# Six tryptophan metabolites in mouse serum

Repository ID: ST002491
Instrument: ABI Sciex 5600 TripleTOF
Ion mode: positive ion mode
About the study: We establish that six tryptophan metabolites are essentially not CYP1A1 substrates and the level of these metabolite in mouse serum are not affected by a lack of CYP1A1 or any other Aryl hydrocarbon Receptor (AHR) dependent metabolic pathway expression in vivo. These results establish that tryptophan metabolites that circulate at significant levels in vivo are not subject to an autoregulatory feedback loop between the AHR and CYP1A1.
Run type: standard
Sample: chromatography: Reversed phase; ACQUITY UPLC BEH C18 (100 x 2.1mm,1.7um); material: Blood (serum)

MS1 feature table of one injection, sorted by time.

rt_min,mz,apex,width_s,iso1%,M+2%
5.79,153.1280,4.0e1,23,-,-
5.83,279.0921,2.0e2,23,-,-
5.83,257.1455,1.7e2,21,-,-
5.83,99.9682,1.4e2,18,-,-
5.83,209.1154,1.3e2,16,-,-
5.83,219.1750,1.2e2,21,-,-
5.83,283.1142,9.8e1,26,-,-
5.83,128.1087,9.3e1,16,-,-
5.83,207.0992,8.4e1,10,-,-
5.83,167.1058,5.0e1,34,-,-
5.87,153.0551,1.3e2,10,-,-
5.87,296.8639,5.5e1,23,-,-
5.92,199.0951,5.8e1,41,-,-
5.92,536.1657,5.2e1,13,-,-
5.92,285.8850,4.3e1,21,-,-
5.92,138.9699,4.1e1,18,-,-
5.92,250.1857,4.1e1,23,-,-
5.92,185.0802,3.8e1,52,-,-
5.96,182.9846,6.3e1,28,-,-
5.96,327.0746,3.5e1,26,-,-
6.00,261.1301,1.0e2,26,-,-
6.00,148.9326,5.6e1,60,-,-
6.00,280.0966,4.6e1,18,-,-
6.00,313.8828,3.6e1,41,-,-
6.00,69.0439,3.1e1,26,-,-
6.05,371.3161,1.2e2,75,-,-
6.05,445.1225,1.1e2,28,-,-
6.05,241.8828,9.7e1,16,-,-
6.05,351.0984,9.6e1,28,-,-
6.05,191.9342,9.0e1,36,-,-
6.05,288.9186,8.2e1,28,-,-
6.05,245.8928,6.6e1,49,-,-
6.05,69.0117,5.8e1,57,-,-
6.05,223.1288,4.9e1,18,-,-
6.05,153.0911,4.0e1,93,-,-
6.05,69.4937,4.0e1,28,-,-
6.05,87.9438,3.4e1,13,-,-
6.09,309.2040,3.2e2,34,-,-
6.09,336.1288,3.0e2,16,-,-
6.09,393.2950,1.9e2,18,-,-
6.09,332.0935,1.7e2,16,-,-
6.09,414.2676,1.6e2,10,-,-
6.09,85.9408,1.5e2,10,-,-
6.09,436.3435,1.2e2,52,-,-
6.09,123.9626,1.1e2,21,-,-
6.09,131.9667,1.1e2,26,-,-
6.09,310.1120,1.0e2,34,-,-
6.09,116.0503,6.2e1,13,-,-
6.09,183.1004,5.2e1,26,-,-
6.13,191.0671,1.5e2,13,-,-
6.13,145.9542,1.4e2,21,-,-
6.13,253.1050,1.2e2,10,-,-
6.13,62.8663,1.0e2,10,-,-
6.13,285.8802,9.5e1,52,-,-
6.13,134.0804,9.4e1,47,-,-
6.13,77.3432,8.6e1,16,-,-
6.13,187.9229,7.7e1,36,-,-
6.13,102.0907,6.2e1,31,-,-
6.13,179.1038,4.8e1,31,-,-
6.13,151.0748,4.7e1,16,-,-
6.17,377.1761,1.2e2,13,-,-
6.17,274.0926,9.3e1,28,-,-
6.17,271.1131,5.9e1,57,-,-
6.17,408.7889,4.0e1,21,-,-
6.22,301.1417,8.0e1,62,-,-
6.22,288.9227,7.5e1,28,-,-
6.22,236.1689,7.1e1,18,-,-
6.22,255.1204,5.3e1,13,-,-
6.22,225.9143,5.0e1,44,-,-
6.26,193.0831,1.4e2,28,-,-
6.26,292.1033,5.4e1,39,-,-
6.26,441.2979,5.4e1,28,-,-
6.26,375.8507,3.1e1,23,-,-
6.30,275.1605,2.5e2,10,-,-
6.30,347.1690,6.5e1,26,-,-
6.30,125.0948,4.0e1,26,-,-
6.35,481.2616,9.8e2,8,-,-
6.35,279.8680,9.8e1,21,-,-
6.35,204.0966,9.7e1,34,-,-
6.35,400.1666,7.7e1,26,-,-
6.35,151.1125,7.7e1,39,-,-
6.35,303.8518,7.0e1,34,-,-
6.35,226.9514,6.1e1,41,-,-
6.35,189.9608,4.8e1,21,-,-
6.35,349.0587,4.5e1,26,-,-
6.35,109.1006,4.0e1,13,-,-
6.35,219.8980,3.8e1,23,-,-
6.35,101.9623,3.7e1,39,-,-
6.35,73.9445,3.5e1,31,-,-
6.39,165.0894,5.8e1,21,-,-
6.39,139.1115,4.8e1,54,-,-
6.39,267.1192,4.1e1,18,-,-
6.39,161.0124,3.7e1,23,-,-
6.39,155.1049,3.5e1,26,-,-
6.43,194.1170,2.5e2,21,-,-
6.43,317.1208,1.8e2,10,-,-
6.43,129.0521,8.8e1,65,-,-
6.48,313.9026,9.7e1,39,-,-
6.48,215.1251,5.0e1,39,-,-
6.48,139.0761,4.0e1,23,-,-
6.52,219.1742,5.4e1,80,-,-
6.56,188.0704,9.7e2,8,-,-
6.56,146.0598,1.8e2,13,-,-
6.56,305.1568,5.3e1,26,-,-
6.56,139.9870,4.5e1,31,-,-
6.56,182.9846,3.8e1,13,-,-
6.61,138.9733,8.2e1,31,-,-
6.61,251.1272,5.8e1,41,-,-
6.61,267.1241,5.5e1,26,-,-
6.61,457.2626,5.1e1,31,-,-
6.61,116.9723,3.2e1,21,-,-
6.65,303.8843,9.4e1,73,-,-
6.65,294.8658,9.3e1,16,-,-
6.65,139.9614,9.1e1,13,-,-
6.65,221.1146,8.1e1,23,-,-
6.65,183.0735,7.1e1,41,-,-
6.65,140.9941,7.0e1,57,-,-
6.65,178.1219,6.9e1,23,-,-
6.65,332.2802,6.2e1,23,-,-
6.65,56.1551,6.1e1,47,-,-
6.65,343.8430,5.9e1,23,-,-
6.65,185.9236,4.9e1,41,-,-
6.65,110.0082,4.3e1,161,-,-
6.69,185.1148,1.7e2,16,-,-
6.69,136.0608,5.3e1,44,-,-
6.69,193.1201,4.8e1,23,-,-
6.74,437.2354,1.2e2,23,-,-
6.74,154.9663,1.1e2,23,-,-
6.74,225.1102,8.8e1,78,-,-
6.74,295.8533,7.9e1,21,-,-
6.74,216.0989,5.9e1,23,-,-
6.74,69.0442,5.0e1,23,-,-
6.74,169.0859,4.9e1,41,-,-
6.74,177.0544,4.6e1,47,-,-
6.74,185.0795,4.5e1,18,-,-
6.74,197.1166,4.1e1,57,-,-
6.74,253.1029,4.1e1,28,-,-
6.78,239.0887,3.3e2,13,12,-
6.78,229.1416,5.9e1,78,-,-
6.78,183.1014,3.6e1,39,-,-
6.82,329.1565,1.0e2,10,-,-
6.82,610.1841,8.2e1,16,-,-
6.82,117.9590,4.1e1,36,-,-
6.82,56.9648,4.1e1,52,-,-
6.87,536.1635,7.6e1,60,-,-
6.87,239.1621,7.1e1,39,-,-
6.87,199.0942,5.6e1,28,-,-
6.87,157.9657,5.0e1,41,-,-
6.91,97.9999,7.6e1,41,-,-
6.91,171.1478,3.6e1,34,-,-
6.91,101.9638,2.2e1,18,-,-
6.95,117.0569,1.6e2,13,-,-
6.95,91.0535,1.1e2,16,-,-
6.95,384.2507,9.1e1,23,-,-
6.95,137.9634,8.1e1,44,-,-
6.95,148.9323,7.5e1,88,-,-
6.95,301.0737,7.1e1,39,-,-
6.95,83.9400,6.1e1,60,-,-
6.95,342.0998,5.1e1,18,-,-
6.99,251.1235,1.8e2,16,-,-
6.99,371.1013,1.4e2,31,-,-
6.99,77.3424,1.3e2,23,-,-
6.99,207.0997,1.0e2,16,-,-
6.99,307.8626,7.0e1,26,-,-
6.99,213.1105,5.6e1,34,-,-
7.04,386.1544,1.2e2,18,-,-
7.04,125.9852,9.3e1,21,-,-
7.04,157.0846,8.2e1,13,-,-
7.04,150.1275,7.5e1,39,-,-
7.04,187.9213,6.2e1,13,-,-
7.04,204.0973,6.1e1,21,-,-
7.04,69.0103,6.0e1,28,-,-
7.04,191.1054,4.1e1,57,-,-
7.08,279.0952,1.4e2,26,-,-
7.08,255.0577,1.2e2,36,-,-
7.08,178.1209,7.7e1,18,-,-
7.12,109.1009,7.1e2,8,-,-
7.12,167.1038,5.6e2,8,-,-
7.12,145.9297,2.9e2,10,-,-
7.12,241.1053,2.5e2,23,-,-
7.12,102.0910,7.7e1,16,-,-
7.12,77.9980,6.4e1,41,-,-
7.12,385.3127,6.2e1,21,-,-
7.12,70.9916,5.3e1,34,-,-
7.12,185.0797,5.2e1,16,-,-
7.12,80.0493,4.7e1,119,-,-
7.17,55.0079,2.2e2,18,-,-
7.17,279.1578,7.9e1,28,-,-
7.17,356.2772,6.3e1,57,-,-
7.21,293.8552,9.8e1,28,-,-
7.21,348.8881,6.5e1,21,-,-
7.25,193.0843,1.0e2,39,-,-
7.25,195.1215,9.2e1,18,-,-
7.25,177.0902,7.6e1,31,-,-
7.25,286.9220,7.5e1,57,-,-
7.25,295.1513,7.3e1,16,-,-
7.25,243.1207,7.2e1,23,-,-
7.25,271.1527,6.4e1,21,-,-
7.25,353.1168,6.2e1,18,-,-
7.25,128.1066,6.0e1,23,-,-
7.25,332.2785,5.4e1,26,-,-
7.25,237.1464,4.8e1,31,-,-
7.25,221.1543,4.5e1,13,-,-
7.30,309.1276,1.4e2,23,-,-
7.30,234.0962,6.4e1,18,-,-
7.30,191.9354,6.1e1,49,-,-
7.30,221.1150,4.8e1,16,-,-
7.34,273.1679,3.8e2,21,-,-
7.34,437.2391,7.7e1,26,-,-
7.34,139.1127,7.4e1,31,-,-
7.34,153.0916,7.0e1,34,-,-
7.34,305.1566,6.4e1,36,-,-
7.34,285.8827,5.6e1,10,-,-
7.34,283.1128,4.9e1,28,-,-
7.34,117.9590,4.6e1,34,-,-
7.34,111.0802,4.3e1,16,-,-
7.34,72.0806,4.2e1,16,-,-
7.38,135.9254,4.6e1,80,-,-
7.43,256.0781,7.9e1,26,-,-
7.47,299.1475,3.9e2,10,-,-
7.47,135.0804,2.1e2,18,-,-
7.47,457.2651,1.0e2,13,-,-
7.47,181.0829,9.0e1,39,-,-
7.47,313.8812,8.8e1,41,-,-
7.47,158.0963,7.3e1,23,-,-
7.47,115.9388,5.7e1,23,-,-
7.51,165.0755,3.3e2,16,-,-
7.51,167.9168,1.9e2,10,-,-
7.51,283.0498,1.8e2,8,-,-
7.51,310.1140,1.6e2,36,-,-
7.51,125.0950,1.4e2,26,-,-
7.51,229.1411,1.4e2,36,-,-
7.51,226.9510,1.3e2,36,-,-
7.51,223.1337,7.4e1,31,-,-
7.51,188.9372,5.4e1,23,-,-
7.51,281.1372,5.0e1,31,-,-
7.56,251.1244,5.2e1,18,-,-
7.60,255.0602,8.1e1,26,-,-
7.60,140.9938,5.3e1,34,-,-
7.60,123.0989,5.0e1,47,-,-
7.60,225.9142,3.9e1,34,-,-
7.64,199.0937,2.7e2,23,-,-
7.64,371.0972,1.9e2,10,-,-
7.64,178.1217,6.1e1,26,-,-
7.69,140.0677,6.9e2,225,-,-
7.69,156.0425,1.7e2,13,-,-
7.69,285.1317,1.4e2,16,-,-
7.69,519.1388,9.5e1,18,-,-
7.69,394.2994,9.5e1,21,-,-
7.69,209.0792,8.5e1,21,-,-
7.69,313.9050,8.1e1,28,-,-
7.69,481.2612,7.5e1,28,-,-
7.69,237.1096,6.7e1,41,-,-
7.69,56.0494,4.0e1,18,-,-
7.73,146.0598,2.5e2,10,-,-
7.73,355.1088,2.0e2,13,-,-
7.73,257.1452,2.0e2,13,-,-
7.73,361.2353,1.7e2,52,-,-
7.73,53.8441,1.4e2,26,-,-
7.73,114.0908,8.7e1,70,-,-
7.73,356.2814,8.4e1,54,-,-
7.73,538.1674,6.9e1,18,-,-
7.73,143.1059,4.9e1,23,-,-
7.73,94.9644,4.3e1,36,-,-
7.73,56.9647,4.2e1,26,-,-
7.77,172.9774,2.9e1,21,-,-
7.86,55.0102,1.4e2,23,-,-
7.86,234.0979,9.5e1,10,-,-
7.86,301.1432,8.8e1,21,-,-
7.86,286.1335,6.8e1,21,-,-
7.86,189.0858,6.7e1,13,-,-
7.86,88.0749,4.1e1,39,-,-
7.90,675.7513,1.8e2,16,-,-
7.90,305.1507,1.5e2,16,-,-
7.90,285.8814,1.2e2,13,-,-
7.90,276.1173,1.2e2,13,-,-
7.90,207.1008,1.1e2,16,-,-
7.90,310.1108,1.0e2,18,-,-
7.90,138.9774,9.2e1,23,-,-
7.90,56.1553,8.4e1,62,-,-
7.90,221.1541,7.2e1,36,-,-
7.90,141.0909,6.9e1,16,-,-
7.90,273.1705,6.4e1,23,-,-
7.90,80.0502,5.2e1,23,-,-
7.90,87.9238,4.1e1,18,-,-
7.94,218.2118,3.1e2,10,-,-
7.94,179.1058,1.3e2,13,-,-
7.94,221.1160,4.3e1,18,-,-
7.94,109.9420,4.2e1,44,-,-
7.99,206.1024,1.2e2,16,-,-
7.99,273.1045,1.0e2,18,-,-
7.99,536.1619,9.8e1,31,-,-
7.99,309.1678,6.5e1,23,-,-
8.03,321.1296,8.0e2,16,-,-
8.03,384.3101,3.2e2,21,-,-
8.03,684.9516,2.7e2,23,-,-
8.03,279.0957,2.5e2,18,-,-
8.03,855.9385,2.3e2,16,-,-
8.03,299.1474,2.0e2,13,-,-
8.03,241.1047,1.7e2,44,-,-
8.03,181.0849,1.5e2,26,-,-
8.03,384.2518,1.2e2,18,-,-
8.03,348.8865,1.1e2,23,-,-
8.03,309.1297,7.4e1,16,-,-
8.03,139.1103,7.0e1,47,-,-
8.03,72.0804,5.9e1,104,-,-
8.03,113.0594,5.3e1,23,-,-
8.07,250.1822,5.5e1,18,-,-
8.12,161.0957,2.2e2,16,-,-
8.12,303.8842,1.9e2,21,-,-
8.12,329.1581,1.8e2,26,-,-
8.12,126.9610,1.8e2,67,-,-
8.12,215.0894,7.0e1,26,-,-
8.12,245.8921,5.8e1,21,-,-
8.12,191.0671,4.8e1,21,-,-
8.16,186.2213,7.9e2,10,-,-
8.16,184.0583,2.8e2,16,-,-
8.16,184.9852,2.1e2,16,-,-
8.16,305.1603,1.8e2,18,-,-
8.16,100.9558,1.6e2,10,-,-
8.16,293.8554,1.5e2,62,-,-
8.16,332.0944,1.4e2,34,-,-
8.16,138.9754,1.4e2,73,-,-
8.16,237.1690,1.2e2,23,-,-
8.16,279.1609,9.9e1,39,-,-
8.16,177.0526,9.2e1,16,-,-
8.16,241.8815,8.9e1,28,-,-
8.16,158.0960,8.7e1,21,-,-
8.16,281.1372,8.3e1,21,-,-
8.16,386.1540,7.8e1,57,-,-
8.16,243.8827,6.9e1,39,-,-
8.16,172.9553,5.8e1,26,-,-
8.16,204.0971,5.6e1,44,-,-
8.16,79.9960,5.3e1,36,-,-
8.20,371.1007,1.2e2,75,-,-
8.20,151.1112,9.3e1,23,-,-
8.20,191.1038,6.6e1,41,-,-
8.20,239.1247,5.2e1,57,-,-
8.20,139.9863,4.7e1,44,-,-
8.20,207.0991,4.1e1,26,-,-
8.25,236.1679,3.0e2,41,-,-
8.25,261.1305,2.0e2,34,-,-
8.25,275.1611,1.2e2,28,-,-
8.25,393.2070,1.1e2,36,-,-
8.25,257.1470,1.0e2,21,-,-
8.25,351.0987,9.0e1,34,-,-
8.25,207.0634,8.4e1,23,-,-
8.25,159.1128,5.1e1,18,-,-
8.25,52.0055,5.0e1,155,-,-
8.25,77.9988,4.7e1,23,-,-
8.25,109.1004,3.9e1,31,-,-
8.29,233.0787,3.1e2,8,-,-
8.29,229.1404,1.5e2,16,-,-
8.29,171.1475,6.5e1,28,-,-
8.29,187.9255,6.0e1,26,-,-
8.29,310.1152,5.6e1,13,-,-
8.29,142.9645,5.0e1,34,-,-
8.29,59.0488,4.7e1,28,-,-
8.29,179.0673,2.9e1,16,-,-
8.33,61.0393,1.8e2,469,-,-
8.33,186.1178,5.4e1,26,-,-
8.33,235.1330,5.0e1,26,-,-
8.38,202.2162,1.1e3,8,-,-
8.38,295.1513,1.3e2,41,-,-
8.38,123.0968,4.7e1,26,-,-
8.38,211.1325,4.6e1,28,-,-
8.42,365.1402,5.0e1,31,-,-
8.42,225.1105,4.2e1,28,-,-
8.42,314.1465,3.4e1,21,-,-
8.46,279.1568,7.5e1,31,-,-
8.46,349.1825,7.3e1,21,-,-
8.46,226.9516,6.0e1,41,-,-
8.46,117.9587,3.9e1,13,-,-
8.46,125.0581,3.6e1,18,-,-
8.51,373.1830,2.4e2,10,-,-
8.51,321.1228,2.3e2,13,-,-
8.51,213.1101,2.0e2,13,-,-
8.51,115.9631,1.3e2,122,-,-
8.51,257.1424,1.1e2,13,-,-
8.51,251.1251,9.9e1,60,-,-
8.51,276.1197,9.1e1,18,-,-
8.51,221.1172,7.9e1,18,-,-
8.51,186.9802,7.8e1,28,-,-
8.51,301.0768,7.3e1,52,-,-
8.51,265.1066,7.2e1,39,-,-
8.51,210.9400,6.9e1,39,-,-
8.51,183.0738,6.7e1,73,-,-
8.51,250.1862,4.9e1,26,-,-
8.51,217.8602,4.9e1,18,-,-
8.51,192.9330,4.6e1,23,-,-
8.51,337.1636,4.0e1,26,-,-
8.51,195.1229,3.8e1,26,-,-
8.55,253.1423,1.0e2,13,-,-
8.55,353.1952,6.6e1,39,-,-
8.55,235.1669,6.3e1,28,-,-
8.55,215.0904,5.3e1,57,-,-
8.55,155.1059,3.7e1,13,-,-
8.59,55.0103,2.3e2,13,-,-
8.59,256.0799,8.8e1,21,-,-
8.59,269.1348,8.7e1,47,-,-
